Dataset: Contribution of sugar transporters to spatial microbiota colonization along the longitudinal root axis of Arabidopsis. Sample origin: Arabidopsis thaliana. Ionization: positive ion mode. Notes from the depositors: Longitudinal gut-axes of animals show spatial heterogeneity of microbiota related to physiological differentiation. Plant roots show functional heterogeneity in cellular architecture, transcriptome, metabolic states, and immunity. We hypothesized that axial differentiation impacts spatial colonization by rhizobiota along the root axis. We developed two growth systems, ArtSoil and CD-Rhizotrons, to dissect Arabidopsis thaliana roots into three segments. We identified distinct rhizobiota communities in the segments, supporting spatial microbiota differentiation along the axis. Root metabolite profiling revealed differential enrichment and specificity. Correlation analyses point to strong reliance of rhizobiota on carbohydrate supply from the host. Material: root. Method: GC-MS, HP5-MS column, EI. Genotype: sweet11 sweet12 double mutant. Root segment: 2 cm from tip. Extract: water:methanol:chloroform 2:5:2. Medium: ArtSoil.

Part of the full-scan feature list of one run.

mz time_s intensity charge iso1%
219.0 834 1.5e3 - -
263.0 834 1.4e3 - -
442.9 834 1.4e3 1 48
299.0 835 2.0e3 - -
246.1 835 3.6e3 - -
270.0 835 2.4e3 - -
230.0 835 2.0e3 - -
255.0 835 1.6e3 - -
305.1 836 2.4e3 - -
143.0 836 1.5e3 - -
292.0 836 1.6e3 - -
193.0 837 2.0e3 - -
142.0 838 2.0e3 - -
204.1 838 1.1e4 1 23
191.1 838 6.1e3 1 20
256.1 840 1.6e3 - -
157.0 840 2.2e3 - -
222.0 840 1.6e3 - -
145.0 840 1.4e3 - -
292.1 840 2.2e3 - -
117.0 840 4.4e3 - -
333.1 840 3.7e3 1 34
116.0 840 1.6e3 - -
171.0 840 1.4e3 - -
257.0 840 7.1e3 1 24
129.0 840 5.2e3 - -
67.0 840 2.6e3 - -
185.0 840 2.1e3 - -
119.0 840 1.6e3 - -
189.0 840 1.5e3 - -
150.0 840 1.5e3 - -
211.0 841 1.1e4 1 20
465.2 841 8.7e3 1 40
183.0 841 7.2e3 - -
305.1 841 7.1e3 1 28
133.0 841 6.0e3 - -
217.1 841 4.9e3 - -
231.1 841 4.4e3 1 23
285.0 841 2.6e3 1 28
72.1 841 2.6e3 - -
229.1 841 2.3e3 - -
115.0 841 2.3e3 - -
215.0 841 1.9e3 - -
301.0 841 1.7e3 1 32
218.0 841 1.6e3 - -
219.0 841 1.5e3 - -
163.0 841 1.4e3 - -
221.1 841 6.7e3 - -
143.0 841 2.9e3 - -
303.1 841 2.5e3 1 31
319.1 841 2.4e3 1 30
245.0 841 1.4e3 - -
184.0 841 1.9e3 - -
242.2 844 5.4e3 - -
243.1 844 1.8e3 - -
116.0 845 3.3e3 - -
154.1 845 1.9e3 - -
143.0 845 1.8e3 - -
142.0 845 1.4e3 - -
160.1 845 1.2e4 1 20
70.0 845 1.8e3 - -
98.0 845 1.6e3 - -
129.0 845 1.1e4 - -
145.0 845 7.7e3 - -
130.0 845 5.5e3 - -
346.2 845 4.6e3 1 34
201.1 845 3.2e3 - -
257.2 845 2.7e3 - -
262.1 845 2.7e3 - -
256.1 845 2.4e3 - -
144.0 845 2.4e3 - -
300.2 845 2.3e3 - -
204.0 845 2.1e3 - -
241.1 845 2.0e3 - -
101.0 845 1.9e3 - -
95.0 845 1.9e3 - -
81.0 845 1.8e3 - -
83.0 845 1.7e3 - -
159.0 845 1.7e3 - -
84.0 845 1.5e3 - -
217.1 846 4.2e3 - -
218.1 846 2.3e3 - -
219.0 847 1.7e3 - -
333.0 847 2.6e3 1 32
254.1 847 1.6e3 - -
292.1 847 3.1e3 - -
428.2 851 3.3e3 1 42
172.0 852 1.4e3 - -
173.0 852 2.6e3 - -
89.0 852 2.0e3 - -
316.1 852 4.4e3 1 26
254.1 853 1.5e3 - -
221.0 856 2.6e3 1 27
143.0 857 2.6e3 - -
110.0 857 1.9e3 - -
163.0 857 1.5e3 - -
133.0 857 9.7e3 - -
129.0 857 6.8e3 - -
117.0 857 4.8e3 - -
231.0 857 3.3e3 - -
